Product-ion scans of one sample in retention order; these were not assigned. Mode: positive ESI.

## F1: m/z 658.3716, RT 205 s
120.080	10
136.081	6
147.072	6
155.085	6
169.097	6
171.092	6
183.150	15
184.155	13
185.166	7
186.129	12
197.130	6
201.137	6
211.141	28
215.140	10
217.125	17
229.153	37
244.128	25
245.122	21
246.132	6
252.135	7
266.121	8
274.123	7
278.152	8
284.120	7
326.207	26
341.185	8
344.199	7
357.212	14
377.156	6
397.198	6
425.232	6
427.254	19
428.258	17
429.264	7
461.229	13
658.369	100

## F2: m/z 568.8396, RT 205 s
86.098	2
129.101	3
133.061	4
169.131	1
186.125	4
197.129	2
213.086	9
214.120	2
215.138	2
226.119	5
228.170	2
229.152	1
230.113	100
231.117	15
232.119	2
243.138	1
244.130	3
284.126	1
325.181	1
328.220	1
329.182	3
338.137	1
339.203	3
397.206	1
409.209	1
437.204	1
454.285	1
468.245	8
469.248	2
496.276	1
553.327	1

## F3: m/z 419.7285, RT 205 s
127.087	3
133.062	11
155.082	38
156.080	4
169.136	3
183.148	33
184.152	2
201.135	2
211.141	6
213.087	25
214.091	2
217.134	29
218.138	3
224.140	5
230.114	100
231.118	11
240.170	9
241.169	2
245.128	22
246.139	3
252.135	22
253.134	3
257.129	4
268.165	3
269.162	2
285.193	5
313.191	2
337.223	41
338.229	9
342.186	4
365.217	15
366.216	3
371.206	4
399.203	22
400.206	6
401.212	2

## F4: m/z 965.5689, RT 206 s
183.148	7
187.111	3
215.144	5
230.110	7
244.116	3
245.123	3
264.112	3
326.201	4
341.174	4
365.210	4
391.236	4
395.285	3
421.278	3
428.225	3
439.291	7
440.248	3
441.234	4
473.261	4
640.342	4
642.351	3
643.346	5
650.382	4
730.350	4
733.419	7
748.357	3
751.435	18
752.436	11
753.436	7
753.501	4
780.385	3
793.838	3
852.481	8
853.527	4
963.384	3
963.475	6
965.565	100

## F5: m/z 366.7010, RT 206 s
84.043	3
84.082	4
101.070	3
104.054	4
116.068	9
120.082	14
129.101	16
130.086	14
147.113	31
148.117	3
158.085	3
160.044	3
167.081	100
168.088	10
173.127	3
177.101	3
179.000	4
195.074	3
203.035	3
209.100	4
214.133	3
215.085	5
217.134	38
218.135	5
226.115	5
226.156	8
227.025	4
229.150	3
233.163	4
243.081	4
244.165	95
245.126	14
245.167	8
257.096	6
275.132	3
340.125	3

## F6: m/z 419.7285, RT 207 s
120.081	4
127.084	4
133.060	12
138.130	2
155.082	41
156.083	5
183.149	34
184.154	3
211.148	2
212.104	4
213.087	29
214.091	2
217.134	30
218.135	4
228.133	2
230.114	100
231.118	15
240.169	10
245.128	23
246.131	4
251.150	3
252.134	19
253.120	2
253.144	3
268.163	2
269.163	4
285.194	3
302.147	2
337.224	53
338.228	7
342.186	3
343.194	3
365.221	16
366.221	4
399.197	14
400.201	7

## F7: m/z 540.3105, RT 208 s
86.096	3
141.102	3
155.118	6
156.123	2
169.135	2
171.113	1
183.113	5
183.149	2
195.114	2
200.139	62
201.143	6
211.144	3
215.139	100
216.142	11
228.134	14
229.138	3
230.113	3
308.196	11
309.197	2
312.191	2
316.187	7
325.186	2
326.201	2
331.162	2
365.221	2
391.235	4
392.237	1
409.244	7
417.741	1
426.269	2
427.257	2
493.275	1
519.293	2
523.289	2
537.302	11
538.305	2

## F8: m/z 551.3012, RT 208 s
86.095	3
116.072	2
141.102	3
148.060	2
155.121	3
167.122	2
183.113	5
183.152	2
186.121	5
195.115	3
200.140	53
201.143	10
213.126	2
214.117	2
215.139	21
216.140	3
222.122	2
228.135	12
229.156	24
230.113	3
245.130	2
250.118	2
269.162	2
272.162	2
284.125	4
316.190	2
325.187	4
326.207	100
327.212	12
397.202	2
398.206	2
428.253	2
437.736	8
438.241	4
541.290	2
549.289	3

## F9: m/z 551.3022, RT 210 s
126.054	2
130.048	2
155.117	7
156.113	2
167.118	2
169.129	2
183.112	6
183.148	2
184.111	2
194.044	2
195.115	2
200.139	47
201.138	5
211.144	3
213.083	2
213.122	2
214.116	3
215.141	17
222.120	2
228.134	11
229.117	4
229.152	11
230.112	2
230.158	2
250.111	2
284.119	4
316.187	2
326.207	100
327.210	8
344.182	2
357.176	2
389.712	2
397.203	3
437.734	8
438.233	4
493.280	3

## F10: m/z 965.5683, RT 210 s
84.049	3
211.146	11
214.028	4
215.137	11
226.038	4
230.118	10
244.136	5
284.159	4
308.198	4
316.196	4
329.177	3
332.156	3
341.176	7
344.176	4
360.195	6
362.139	4
376.180	3
428.258	4
491.229	5
522.331	8
537.290	3
540.327	5
541.293	6
546.294	3
560.272	4
651.429	3
723.436	5
733.436	4
751.441	22
752.431	11
827.408	3
848.407	5
852.466	7
853.493	4
962.481	4
965.565	100

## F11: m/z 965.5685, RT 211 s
214.116	6
215.139	6
229.097	6
230.113	10
244.125	4
314.167	4
325.188	4
331.161	5
337.042	4
364.132	9
393.190	4
427.245	4
428.214	14
440.250	4
493.225	5
515.244	4
522.331	5
527.253	4
541.291	5
558.323	4
561.265	4
572.299	4
650.390	10
659.339	4
707.300	4
723.425	5
733.417	4
751.432	15
752.443	8
755.427	5
848.512	4
852.466	6
853.477	4
963.015	4
963.500	4
965.561	100

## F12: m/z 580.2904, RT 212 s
84.081	8
115.053	8
116.076	13
148.064	7
155.084	9
169.103	16
169.134	8
169.173	9
171.147	9
183.145	9
186.123	100
213.092	12
214.119	33
215.139	31
216.142	11
227.096	15
229.117	9
229.157	42
230.113	14
244.132	19
245.115	38
272.159	13
284.129	10
322.142	16
326.170	9
326.207	9
328.233	13
342.183	10
360.193	9
397.201	13
429.228	11
433.242	8
469.281	10
476.279	7
496.270	12
528.887	8

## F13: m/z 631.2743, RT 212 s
86.097	3
120.080	3
130.052	8
147.077	5
155.081	3
159.094	3
183.093	10
183.148	8
184.076	24
185.076	3
188.070	5
199.107	3
201.117	4
211.146	5
215.138	7
217.135	5
223.067	4
229.098	100
229.155	6
230.100	14
240.098	3
241.081	15
244.125	6
245.130	4
255.147	7
257.092	3
258.109	19
259.116	5
276.124	5
283.142	3
284.131	4
328.160	6
330.199	4
356.160	4
357.162	3
485.201	3

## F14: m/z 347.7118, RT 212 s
86.097	5
110.069	4
112.073	4
114.092	24
115.094	5
116.072	4
117.070	4
123.090	4
128.106	15
130.051	15
140.069	6
141.147	4
147.075	28
149.084	4
166.086	5
169.134	19
183.147	7
186.045	5
197.132	8
198.110	4
199.182	13
201.116	4
215.080	4
223.152	6
225.163	6
227.102	5
227.175	100
228.177	10
229.154	5
235.087	5
244.130	23
245.131	7
255.170	39
280.121	4
305.079	4
310.209	4

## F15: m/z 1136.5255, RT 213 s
215.137	5
284.121	4
311.174	4
344.146	4
344.186	5
360.210	5
397.204	14
428.137	6
444.213	5
491.234	5
492.235	6
496.266	4
510.328	5
552.240	5
553.333	4
563.145	4
610.328	13
611.324	6
625.309	8
709.305	4
709.398	14
710.401	4
822.403	4
825.431	9
827.841	5
836.389	4
923.404	38
924.418	24
1022.486	5
1025.453	6
1039.541	6
1040.541	4
1097.521	4
1129.110	5
1134.993	4
1136.519	100

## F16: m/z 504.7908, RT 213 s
133.061	4
136.076	3
155.083	4
156.085	2
169.133	3
181.099	2
197.131	5
198.126	3
212.104	2
213.087	14
214.091	2
215.140	9
216.142	4
226.118	12
227.122	2
229.153	3
230.114	100
231.118	12
232.118	2
242.149	3
243.131	3
244.133	2
272.158	2
292.130	4
293.135	2
325.188	5
326.187	2
329.183	3
339.202	9
371.192	3
410.277	2
438.272	6
439.270	2
440.261	2
468.242	11
469.245	4

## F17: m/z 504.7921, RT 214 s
101.069	2
116.072	2
133.062	3
136.075	2
155.081	2
169.133	4
181.098	2
197.127	5
198.124	3
209.095	2
213.087	14
214.088	2
215.139	12
216.140	3
225.124	3
226.119	19
227.118	2
229.159	7
230.113	100
231.116	13
243.138	3
258.110	2
272.158	4
292.125	3
307.173	4
325.184	9
329.184	2
338.134	1
339.203	7
340.199	2
371.195	2
438.272	6
439.268	2
440.256	3
468.242	14
469.248	5

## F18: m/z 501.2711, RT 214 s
86.095	8
127.087	11
136.076	21
137.082	7
155.082	22
156.086	7
169.133	24
173.128	4
181.097	12
183.150	5
197.129	9
211.146	4
213.086	8
215.139	100
216.145	15
226.117	5
227.103	6
229.154	6
230.112	43
241.080	5
258.107	9
270.180	4
272.161	31
275.101	10
289.156	5
292.130	23
310.218	5
311.216	4
326.168	5
339.201	7
355.161	7
367.229	7
385.241	4
393.248	5
421.170	13
468.241	11

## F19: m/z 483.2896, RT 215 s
116.070	4
120.083	3
147.080	3
148.057	4
159.091	3
169.128	5
178.108	3
183.150	15
184.149	4
186.047	2
195.112	3
196.114	3
197.131	3
211.141	16
212.103	3
213.123	5
215.138	100
216.144	13
217.130	4
229.156	5
230.115	5
232.127	3
244.124	3
247.106	3
251.110	3
255.164	2
264.116	3
275.153	4
296.678	4
308.194	12
312.187	4
329.219	3
369.212	3
391.242	7
409.249	4
440.247	4

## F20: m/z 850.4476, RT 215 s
169.133	9
186.123	9
197.125	8
201.139	10
211.139	9
212.103	8
215.137	10
229.134	25
230.112	56
244.124	8
245.128	20
257.129	57
258.132	11
264.135	9
341.189	8
349.215	9
360.197	7
377.212	22
383.185	7
393.176	9
394.165	18
411.208	7
427.262	7
441.245	8
468.234	7
496.276	9
524.287	7
540.255	7
593.341	30
594.351	17
606.309	8
621.335	79
622.344	27
833.419	8
848.457	9
850.447	100

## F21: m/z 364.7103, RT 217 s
85.087	8
110.098	9
114.092	12
120.079	13
126.092	9
127.091	10
138.051	8
147.077	10
153.067	13
155.078	9
156.073	10
157.096	10
169.096	20
183.146	22
193.107	19
194.113	11
197.093	15
199.121	18
211.113	15
217.135	27
221.107	12
229.153	77
230.165	11
239.116	21
241.152	10
250.121	9
255.172	20
256.139	100
257.185	18
288.146	10
292.181	9
294.165	18
336.170	15
337.187	9
352.210	9
353.194	19

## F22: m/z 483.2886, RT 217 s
98.058	4
126.058	4
154.085	4
169.134	5
180.100	4
183.148	14
195.078	6
198.136	5
211.146	14
212.117	5
212.133	5
215.139	100
216.144	12
224.091	5
229.117	5
229.155	11
239.141	5
244.128	8
244.164	6
245.127	5
287.144	4
294.174	4
308.193	4
325.170	4
326.197	4
342.228	6
357.178	4
368.216	5
376.179	4
379.170	5
391.242	6
408.255	4
409.195	5
419.216	4
440.257	4
440.283	5

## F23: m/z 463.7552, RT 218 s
86.098	4
101.071	3
120.082	10
148.061	6
167.118	5
169.134	13
181.098	5
195.113	7
196.115	2
197.129	18
199.107	4
208.106	2
209.092	6
217.133	12
227.102	7
233.164	4
245.114	100
246.117	8
247.121	2
251.148	3
261.158	3
294.181	10
314.182	3
342.181	16
343.186	2
355.161	3
358.210	7
359.220	2
375.237	3
413.253	4
427.270	8
428.280	2
441.250	6
442.254	3
455.268	19
456.267	5

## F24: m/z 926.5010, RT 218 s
116.069	3
169.131	4
197.128	10
226.122	3
230.116	3
244.130	3
245.114	12
341.178	3
342.180	3
344.180	2
355.162	4
356.154	2
358.203	2
359.210	2
373.172	6
413.253	3
441.247	6
455.262	6
456.272	2
486.260	3
487.272	2
526.344	3
554.337	6
555.345	2
583.322	8
654.396	2
682.391	52
683.396	23
684.397	4
730.365	4
730.394	4
827.432	9
828.441	3
909.511	2
924.452	5
926.498	100

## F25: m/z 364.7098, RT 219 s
110.067	17
116.073	11
120.084	29
129.106	21
140.068	26
147.064	13
155.086	19
157.094	14
163.093	12
169.089	15
180.079	16
181.103	12
183.149	24
193.108	37
197.103	21
199.119	14
211.119	22
213.092	12
217.132	45
218.140	13
222.114	12
229.154	83
230.153	16
233.136	21
236.108	11
243.137	12
256.141	100
257.149	19
263.123	18
267.117	12
308.174	11
311.217	11
335.179	19
353.208	14
354.189	16
356.215	11

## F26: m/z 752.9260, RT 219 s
215.139	100
216.140	11
226.119	8
229.148	3
230.114	12
244.131	4
263.135	8
316.185	11
317.187	3
326.173	5
331.162	6
340.163	10
344.183	15
392.184	5
425.261	3
428.210	3
453.247	17
454.247	4
489.234	18
522.261	6
523.275	3
540.276	6
541.281	3
545.290	9
550.293	5
588.296	12
618.321	3
625.363	8
635.352	15
636.346	10
638.357	9
653.362	69
654.366	24
655.361	9
689.430	5
751.365	43

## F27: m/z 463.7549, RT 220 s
116.071	3
120.083	5
126.057	3
148.061	4
169.137	4
181.096	8
195.111	8
196.116	2
197.127	16
199.106	3
209.092	10
217.134	15
223.069	2
224.124	2
227.102	9
242.150	2
245.114	100
246.117	17
251.152	2
276.167	2
287.139	2
294.179	9
314.181	2
342.184	10
343.185	2
355.156	3
358.212	4
375.240	3
409.259	2
413.254	3
427.268	7
428.280	4
438.278	2
441.254	6
455.266	19
462.220	2

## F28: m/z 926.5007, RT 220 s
197.128	15
215.139	4
230.115	6
244.126	8
245.112	6
341.183	8
342.178	3
344.181	4
355.162	7
356.157	5
373.175	10
376.187	4
413.262	6
427.265	3
437.203	4
455.259	3
457.255	4
478.273	4
486.264	10
526.338	4
554.341	13
555.332	6
566.296	4
571.370	4
583.322	7
588.290	3
654.404	5
682.392	57
683.398	25
684.385	6
730.386	6
779.444	3
827.433	5
828.438	6
859.385	3
926.500	100

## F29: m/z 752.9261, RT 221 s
215.139	100
216.142	10
217.139	3
226.119	5
230.113	6
316.188	15
317.194	3
326.203	3
331.161	6
340.158	5
341.170	3
344.178	6
357.188	3
425.252	3
426.238	5
427.233	3
453.245	13
454.246	5
489.233	9
522.263	4
525.288	3
540.279	6
541.283	3
545.291	4
550.285	3
588.296	7
620.337	3
635.350	20
636.334	14
637.343	5
638.348	11
653.360	86
654.365	30
655.367	5
689.435	5
751.371	22

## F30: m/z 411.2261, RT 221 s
84.043	19
102.054	5
118.088	5
129.067	7
130.047	6
155.080	18
167.081	35
168.083	8
169.134	100
170.142	5
171.076	6
183.152	4
195.074	26
197.128	47
213.087	19
215.140	44
216.142	12
217.139	7
227.157	5
229.152	5
241.078	10
254.155	9
255.096	5
255.133	5
263.140	6
272.160	17
292.123	4
310.195	5
338.132	14
339.141	6
339.237	10
367.232	27
368.238	7
369.246	4
385.247	7
409.215	7

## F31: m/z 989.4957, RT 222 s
212.102	12
215.138	5
229.156	41
230.126	3
230.159	5
244.129	3
302.140	3
326.182	2
331.165	2
341.181	6
344.190	3
360.190	4
376.182	4
419.144	2
437.169	12
440.250	100
441.255	22
442.263	3
522.262	5
530.301	10
531.298	4
532.245	3
533.284	3
550.251	14
551.251	6
552.276	2
588.296	3
618.295	5
648.308	3
744.336	4
761.347	8
852.494	2
941.081	3
972.490	4
987.559	5
989.502	30

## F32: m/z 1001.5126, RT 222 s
133.056	4
136.075	4
184.063	3
184.095	5
186.122	4
205.107	3
215.135	4
217.127	5
229.154	17
230.114	12
236.087	3
326.209	4
347.120	3
365.230	9
408.196	3
471.229	4
473.285	3
491.227	3
503.205	8
503.261	3
530.294	28
531.318	12
588.304	3
594.328	14
595.322	8
643.337	3
741.395	9
772.402	5
773.416	3
792.361	3
828.450	3
845.212	4
852.490	5
977.372	3
993.458	4
1001.507	100

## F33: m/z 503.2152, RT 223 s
120.082	5
127.088	4
130.065	7
136.074	9
146.061	4
147.080	3
148.060	5
155.080	3
156.096	3
168.084	5
169.131	4
173.129	8
183.090	25
183.149	10
184.076	52
185.082	12
188.070	11
198.128	4
199.106	8
215.137	7
217.131	4
226.119	7
229.097	100
229.152	6
230.102	22
231.113	5
239.114	3
246.132	4
252.142	5
257.096	3
283.143	3
301.189	3
311.140	5
328.175	5
337.219	3
340.159	5

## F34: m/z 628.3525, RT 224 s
104.054	2
116.071	2
127.087	5
155.081	19
171.147	2
183.147	11
215.139	6
217.132	25
218.140	5
229.153	100
230.113	9
230.158	10
245.128	19
246.129	5
252.137	9
253.137	3
256.125	2
268.167	3
270.146	3
286.177	39
287.176	5
337.219	10
338.227	3
340.136	3
341.137	3
342.177	4
365.219	4
383.228	80
384.232	21
399.206	2
425.239	2
512.286	2
530.296	13
531.298	4
609.345	3
628.351	7

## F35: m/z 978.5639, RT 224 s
215.140	5
218.089	6
229.156	29
239.143	6
244.129	12
245.136	6
247.159	5
326.207	100
327.214	26
332.158	6
340.162	11
384.230	6
428.219	7
439.285	23
453.243	19
468.206	6
509.207	11
600.356	11
622.286	7
635.362	15
636.333	12
650.272	20
651.266	14
652.294	6
653.359	57
654.364	20
750.410	11
751.403	6
778.451	12
779.442	11
780.439	7
860.422	8
861.416	10
975.456	25
976.482	36
978.554	26

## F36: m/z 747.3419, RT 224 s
129.098	5
130.090	5
147.108	5
155.074	5
183.153	4
213.123	43
214.127	11
217.081	4
218.138	4
226.152	14
228.128	5
229.154	6
230.107	5
238.129	5
244.127	9
244.165	100
245.120	6
245.164	8
303.119	5
312.195	5
329.115	8
341.180	6
357.111	38
358.114	10
380.196	4
391.242	6
405.228	4
423.201	4
428.211	12
488.287	6
504.182	6
620.329	5
634.307	4
729.361	4
745.381	7
747.339	84

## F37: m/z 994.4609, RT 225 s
229.159	5
230.115	7
233.121	7
261.123	38
262.124	5
276.136	5
279.133	7
358.131	5
359.116	5
376.185	100
377.189	29
378.191	6
407.218	5
489.234	6
489.273	17
490.275	8
504.245	5
505.213	16
506.197	19
507.193	6
573.281	5
584.225	5
590.301	8
591.287	13
592.272	5
601.260	13
602.258	9
618.288	49
619.273	76
620.276	26
621.280	7
636.323	5
878.390	6
879.388	22
880.398	14
994.459	58

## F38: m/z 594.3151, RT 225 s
116.072	10
149.069	5
155.085	5
157.144	4
209.095	6
213.123	9
215.137	5
216.135	5
226.131	5
227.100	10
228.135	14
229.154	11
235.138	9
244.131	18
245.115	100
246.121	10
250.127	6
300.113	5
307.162	15
317.143	16
318.144	5
319.140	6
320.182	5
326.208	25
337.225	9
342.179	14
356.155	5
357.253	6
365.217	5
378.180	5
387.211	5
409.657	5
440.223	5
455.258	14
583.317	18
585.318	5

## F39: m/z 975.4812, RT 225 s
136.075	5
154.074	5
226.117	5
230.102	6
245.111	6
262.102	7
326.204	100
327.204	10
360.190	10
374.181	6
439.294	15
440.248	6
453.228	7
472.255	7
482.192	8
509.202	9
510.195	6
523.250	5
600.361	6
623.296	6
625.369	6
636.334	8
650.279	26
651.276	14
653.355	46
654.360	13
677.329	5
720.780	5
778.432	10
778.478	7
779.463	6
860.403	14
861.420	7
926.968	5
973.424	5
975.477	40

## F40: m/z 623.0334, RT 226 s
217.133	10
229.154	7
245.130	9
263.137	5
287.945	5
289.944	5
290.928	5
291.939	5
331.955	11
351.962	7
353.956	4
360.190	3
373.964	4
383.224	4
393.971	20
413.977	12
415.970	17
455.987	16
457.983	7
475.996	17
477.988	36
478.988	5
540.005	100
541.010	14
558.015	31
559.021	5
623.032	92

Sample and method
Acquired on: maXis
Sample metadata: setting: bioreactor; time: 24 h; treatment: Cholic acid
Project: Bile Acid Bioreactor Samples
